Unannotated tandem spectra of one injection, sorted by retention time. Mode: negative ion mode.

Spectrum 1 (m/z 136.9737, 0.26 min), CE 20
136.971:100

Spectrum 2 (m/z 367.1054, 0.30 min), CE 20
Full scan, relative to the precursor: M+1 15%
306.097:6 277.084:7 247.075:5 217.056:11 187.044:100 169.020:6 157.028:56 156.038:7 145.138:11 145.038:21 127.021:13 115.029:5 114.026:8 113.021:35

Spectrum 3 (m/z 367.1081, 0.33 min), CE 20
279.077:66 195.036:100 187.049:38 157.030:56 143.908:52 127.025:72

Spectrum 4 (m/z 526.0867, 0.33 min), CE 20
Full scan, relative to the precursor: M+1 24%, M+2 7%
362.966:100 360.935:21 273.033:50 121.031:22

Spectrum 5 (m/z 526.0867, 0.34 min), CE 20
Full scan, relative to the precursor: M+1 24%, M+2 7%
367.061:24 364.963:21 333.000:21 301.042:100 297.072:21 240.954:41

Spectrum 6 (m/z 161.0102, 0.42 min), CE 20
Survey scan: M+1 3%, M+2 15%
147.901:100

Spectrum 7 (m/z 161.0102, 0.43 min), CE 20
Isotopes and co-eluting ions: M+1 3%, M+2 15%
155.496:100

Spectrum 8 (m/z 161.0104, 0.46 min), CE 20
157.346:100

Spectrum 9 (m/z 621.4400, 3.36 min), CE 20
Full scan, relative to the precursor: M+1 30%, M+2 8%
273.070:100

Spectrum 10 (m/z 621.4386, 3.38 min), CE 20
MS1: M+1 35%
183.288:100

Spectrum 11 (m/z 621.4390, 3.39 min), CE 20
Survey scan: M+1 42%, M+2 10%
180.839:100

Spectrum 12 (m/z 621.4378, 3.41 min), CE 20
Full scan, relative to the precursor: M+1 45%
235.329:100

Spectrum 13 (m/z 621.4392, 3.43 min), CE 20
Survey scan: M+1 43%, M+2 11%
450.696:100

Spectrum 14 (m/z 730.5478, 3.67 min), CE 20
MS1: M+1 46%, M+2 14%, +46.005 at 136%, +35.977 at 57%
730.554:100 328.280:6 327.277:21 326.270:100 297.245:8 280.236:7 279.231:28 277.230:10 271.225:16 253.215:10 241.233:7 241.214:21 225.238:8 225.208:25 143.029:7 119.039:11 113.022:14 101.024:25

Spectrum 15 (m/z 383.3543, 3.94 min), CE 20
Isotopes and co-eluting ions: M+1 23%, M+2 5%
339.355:10 338.351:49 337.347:100 335.341:5 335.324:8 309.318:2

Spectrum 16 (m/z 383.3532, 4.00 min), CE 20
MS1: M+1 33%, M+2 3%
383.358:55 338.356:18 337.345:100 336.342:6 335.330:18 309.310:2

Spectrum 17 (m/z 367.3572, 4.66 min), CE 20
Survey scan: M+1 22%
367.363:100 349.350:14 341.385:7 232.925:6 229.253:16 197.805:11

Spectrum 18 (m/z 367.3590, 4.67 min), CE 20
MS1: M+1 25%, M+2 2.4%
367.355:100 253.805:8 176.857:38

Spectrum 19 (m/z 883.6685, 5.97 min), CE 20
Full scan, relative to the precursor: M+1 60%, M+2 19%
883.675:100 798.633:68 797.576:38 731.464:26 535.041:61 517.372:29 480.414:45 468.002:35 279.237:39 190.864:65 178.837:30

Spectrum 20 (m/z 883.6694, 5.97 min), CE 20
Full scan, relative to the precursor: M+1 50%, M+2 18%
883.678:100 836.567:11 826.621:27 798.681:13 452.327:13 364.110:11

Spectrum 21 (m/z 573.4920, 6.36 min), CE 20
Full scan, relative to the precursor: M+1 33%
573.494:100 556.456:2 555.502:1 555.456:3 531.512:3 530.508:11 529.500:21 528.967:2 512.500:3 489.500:2 489.469:6 487.487:4 456.121:4 447.453:2 387.415:4 166.040:3 125.024:2 106.045:1

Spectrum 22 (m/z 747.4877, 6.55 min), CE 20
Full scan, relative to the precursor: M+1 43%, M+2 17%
731.393:12 711.355:7 704.406:6 663.002:9 656.421:16 162.843:47 160.842:100 158.970:13 157.808:16 100.936:8

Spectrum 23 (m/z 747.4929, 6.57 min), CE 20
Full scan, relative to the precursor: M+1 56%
691.882:12 656.462:16 489.159:9 413.200:11 162.844:100 160.844:90 160.819:14 159.968:35 159.895:10 158.979:53

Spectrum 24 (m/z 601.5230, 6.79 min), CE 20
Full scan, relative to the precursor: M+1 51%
601.523:100 599.653:1 591.173:1 559.552:1 558.539:9 557.529:28 518.485:1 517.502:1 515.520:1 482.404:1 466.768:1 322.302:1 313.038:1 135.934:1 109.065:1 107.012:1

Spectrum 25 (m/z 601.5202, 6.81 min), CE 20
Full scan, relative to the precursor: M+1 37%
601.523:100 596.052:1 583.495:1 582.578:2 559.545:3 558.537:9 557.534:21 518.493:1 517.479:1 516.544:1 476.507:1 413.706:1 275.323:1 260.962:1 245.108:1 125.027:2 122.038:1

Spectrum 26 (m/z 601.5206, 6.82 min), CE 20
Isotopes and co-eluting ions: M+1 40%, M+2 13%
601.520:100 574.467:1 560.540:1 559.543:3 559.372:1 558.544:10 557.524:24 557.447:1 533.530:1 519.490:1 518.525:2 517.520:3 515.521:3 401.086:1 303.764:1 125.032:1 125.021:2 103.915:1

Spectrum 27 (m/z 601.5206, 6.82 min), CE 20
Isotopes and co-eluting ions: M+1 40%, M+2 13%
601.520:100 584.535:1 583.516:1 559.556:6 558.537:15 557.525:29 554.726:1 518.496:1 517.498:2 516.490:1 491.523:5 482.883:1 325.393:1 243.895:1 162.036:2 125.031:1 125.023:1

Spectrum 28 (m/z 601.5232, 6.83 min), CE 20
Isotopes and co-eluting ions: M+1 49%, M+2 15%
601.523:100 581.988:1 560.545:1 560.511:1 558.917:1 558.528:10 558.469:1 557.531:25 518.487:1 517.521:1 517.499:2 516.523:1 471.500:1 432.303:1 390.285:1 386.869:1 370.288:1 125.019:2

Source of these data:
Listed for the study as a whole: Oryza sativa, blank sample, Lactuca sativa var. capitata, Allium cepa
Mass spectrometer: Waters Xevo G2 Q-Tof
This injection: tissue: bulb; organism: Allium cepa
Data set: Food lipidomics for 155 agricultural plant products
